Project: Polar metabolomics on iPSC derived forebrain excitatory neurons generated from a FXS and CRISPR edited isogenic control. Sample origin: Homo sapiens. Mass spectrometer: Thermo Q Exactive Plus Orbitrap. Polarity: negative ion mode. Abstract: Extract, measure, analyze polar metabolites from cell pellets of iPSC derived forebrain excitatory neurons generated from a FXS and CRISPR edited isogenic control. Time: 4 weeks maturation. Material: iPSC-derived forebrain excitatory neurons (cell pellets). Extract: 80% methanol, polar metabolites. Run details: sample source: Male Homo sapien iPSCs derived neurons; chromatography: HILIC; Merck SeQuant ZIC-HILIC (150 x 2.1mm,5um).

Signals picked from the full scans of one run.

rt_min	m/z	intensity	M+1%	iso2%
0.23	106.040	1.1e7	-	-
0.25	107.035	6.0e6	-	-
0.28	134.046	5.4e5	-	-
0.52	106.040	1.4e7	-	-
0.59	166.053	1.3e6	-	-
0.62	134.046	4.9e5	-	-
0.67	107.035	6.5e6	-	-
0.67	93.033	5.6e5	-	-
0.74	134.046	5.1e5	-	-
0.76	145.051	2.8e6	-	-
0.76	107.043	8.4e5	-	-
0.86	166.053	1.2e6	-	-
0.88	134.046	4.6e5	-	-
0.91	91.029	2.0e6	-	-
0.91	95.024	5.3e5	-	-
1.08	166.053	1.3e6	-	-
1.10	106.040	1.3e7	-	-
1.13	81.044	7.9e5	-	-
1.15	145.051	2.3e6	-	-
1.15	107.024	6.9e5	-	-
1.37	83.024	3.6e6	-	-
1.37	134.046	4.4e5	-	-
1.44	166.053	1.4e6	-	-
1.54	106.040	1.4e7	-	-
1.54	107.035	7.0e6	-	-
1.66	166.053	1.3e6	-	-
1.73	116.927	4.1e5	-	-
1.76	106.040	1.2e7	-	-
1.86	885.552	1.5e6	56	-
1.86	838.562	1.1e6	51	27
1.86	810.531	9.2e5	48	-
1.86	836.546	6.7e5	50	-
1.86	812.545	4.1e5	48	27
1.86	786.531	3.0e5	55	-
1.88	485.283	4.3e6	32	5
1.88	788.547	6.6e5	41	-
1.88	421.227	4.9e5	22	-
1.88	883.536	4.7e5	58	-
1.88	748.530	3.8e5	51	-
1.88	325.184	2.0e6	21	4
1.88	339.200	8.9e5	20	-
1.90	311.169	3.1e6	18	4
1.90	265.148	3.1e6	14	4
1.90	297.153	1.6e6	16	-
1.90	766.542	6.3e5	58	25
1.90	764.525	3.5e5	64	-
1.90	750.546	3.5e5	51	-
1.93	283.264	2.7e7	20	2
1.93	473.283	1.2e6	29	7
1.93	277.145	8.6e5	21	-
1.93	536.506	5.9e5	33	-
1.93	297.244	5.1e5	25	-
1.95	269.249	2.9e5	14	-
1.95	447.135	9.5e5	21	2
1.97	255.233	4.3e7	17	1
1.97	136.051	9.2e5	-	-
1.97	269.131	4.2e5	15	-
1.97	248.080	3.3e5	27	-
1.98	336.328	5.9e5	24	-
2.00	820.573	9.0e5	51	17
2.00	281.249	7.5e5	20	-
2.00	241.217	7.2e5	17	-
2.00	842.556	2.8e5	57	-
2.00	227.201	4.3e6	15	-
2.00	374.245	1.8e6	24	3
2.00	269.212	6.4e5	21	-
2.00	299.259	3.7e5	-	-
2.02	792.540	7.3e5	48	-
2.02	236.096	5.7e5	10	-
2.02	818.557	5.4e5	48	-
2.02	213.186	4.6e5	-	-
2.02	794.555	4.3e5	43	-
2.02	253.217	4.1e5	17	-
2.05	293.176	2.9e6	17	2
2.05	199.170	1.6e6	13	-
2.05	271.228	6.0e5	25	-
2.05	249.149	4.2e5	17	-
2.07	269.140	8.3e5	18	-
2.07	530.326	5.0e5	33	-
2.07	205.159	4.7e5	-	-
2.07	237.149	5.1e5	18	-
2.07	265.108	3.5e5	-	-
2.09	528.310	1.7e6	31	-
2.09	185.154	4.2e5	-	-
2.12	106.040	1.3e7	-	-
2.12	171.138	1.0e6	13	-
2.12	526.294	5.2e5	31	-
2.14	468.129	1.6e8	21	3
2.14	937.267	4.3e6	47	12
2.14	134.046	1.2e6	-	-
2.14	209.154	9.2e5	14	-
2.14	78.958	3.3e5	-	-
2.14	174.980	3.1e5	-	-
2.14	500.279	2.7e6	27	-
2.14	253.145	1.3e6	22	-
2.16	157.122	1.9e6	11	-
2.16	478.294	3.2e5	-	-
2.21	452.279	3.5e5	26	-
2.23	221.082	4.3e5	16	-
2.26	87.044	5.8e5	-	-
2.26	143.107	5.7e5	-	-
2.33	199.115	7.3e5	11	-
2.36	242.176	1.4e6	14	-
2.38	267.901	7.3e5	5	97
2.40	307.134	3.3e5	15	-
2.43	398.087	5.4e6	15	2
2.47	149.060	3.9e5	-	-
2.47	171.102	3.3e5	-	-
2.47	285.126	3.1e5	18	-
2.50	129.055	5.1e6	7	-
2.50	556.234	2.9e5	28	-
2.52	283.119	5.0e5	14	-
2.55	116.906	1.9e7	-	-
2.55	135.044	7.4e6	8	-
2.55	122.897	7.5e5	-	-
2.57	93.033	5.7e5	7	-
2.59	118.903	2.1e7	1	34
2.59	160.896	5.8e6	3	103
2.59	164.890	2.1e6	-	-
2.59	224.894	4.8e5	-	-
2.62	106.040	1.1e7	-	-
2.62	222.897	4.8e5	-	-
2.64	171.011	4.7e5	-	-
2.67	130.040	1.4e6	-	-
2.67	180.033	3.8e5	-	-
2.69	398.087	5.4e6	16	2
2.74	106.040	1.2e7	-	-
2.74	109.039	2.5e6	-	-
2.74	121.051	1.3e6	6	-
2.74	136.051	8.3e5	8	-
2.74	150.066	7.2e5	-	-
2.74	123.055	7.1e5	-	-
2.74	124.050	6.4e5	-	-
2.76	82.040	7.2e5	-	-
2.76	140.951	3.4e5	-	-
2.79	204.089	8.0e5	-	-
2.91	166.053	1.0e6	-	-
2.93	106.040	1.0e7	-	-
3.00	106.040	1.1e7	-	-
3.03	98.948	5.4e6	-	-
3.03	100.945	1.8e6	-	-
3.05	222.099	4.0e5	11	-
3.05	194.104	2.9e5	-	-
3.15	82.028	8.0e5	-	-
3.17	82.945	2.8e6	-	-
3.20	126.935	1.7e7	-	-
3.20	128.932	1.1e7	-	-
3.20	84.942	4.6e6	-	-
3.22	121.028	2.9e6	-	-
3.29	82.945	1.8e7	1	68
3.29	106.040	1.2e7	-	-
3.29	353.049	2.1e6	22	5
3.29	120.056	1.4e6	-	-
3.29	134.035	1.2e6	-	-
3.29	136.050	8.7e5	-	-
3.32	126.935	4.7e7	2	68
3.32	130.929	5.6e6	3	-
3.32	86.939	2.0e6	-	-
3.34	134.046	4.9e5	-	-
3.37	82.945	1.8e7	-	-
3.37	84.942	1.0e7	2	-
3.37	166.053	1.0e6	-	-
3.39	136.050	8.0e5	8	-
3.56	91.029	1.6e6	-	-
3.58	129.055	4.9e5	-	-
3.66	166.053	1.2e6	-	-
3.70	106.040	1.2e7	-	-
3.70	107.035	6.8e6	-	-
3.70	145.051	2.7e6	-	-
3.70	118.040	1.2e6	-	-
3.70	121.051	1.2e6	-	-
3.70	148.051	9.8e5	-	-
3.70	90.008	7.7e5	-	-
3.70	93.008	4.8e5	-	-
3.70	134.046	4.6e5	-	-
3.73	82.028	8.5e5	-	-
3.87	168.066	8.8e5	9	-
3.97	106.040	8.8e6	-	-
3.99	166.053	1.2e6	-	-
4.07	93.033	5.4e5	-	-
4.14	94.979	7.9e5	-	-
4.19	106.040	9.6e6	-	-
4.21	107.035	5.0e6	-	-
4.24	80.964	4.1e5	-	-
4.26	134.046	4.7e5	-	-
4.33	166.053	1.2e6	-	-
4.36	92.974	1.2e7	-	-
4.36	107.035	5.5e6	-	-
4.36	94.971	4.1e6	-	-
4.36	83.024	2.1e6	-	-
4.38	134.035	9.6e5	-	-
4.43	94.971	4.6e6	2	-
4.48	92.974	1.2e7	2	-
4.48	110.975	1.2e6	-	-
4.50	123.055	5.3e5	6	-
4.52	114.055	1.5e6	6	-
4.52	94.979	7.9e5	-	-
4.57	134.035	9.8e5	-	-
4.57	75.007	8.3e5	-	-
4.57	134.046	4.0e5	-	-
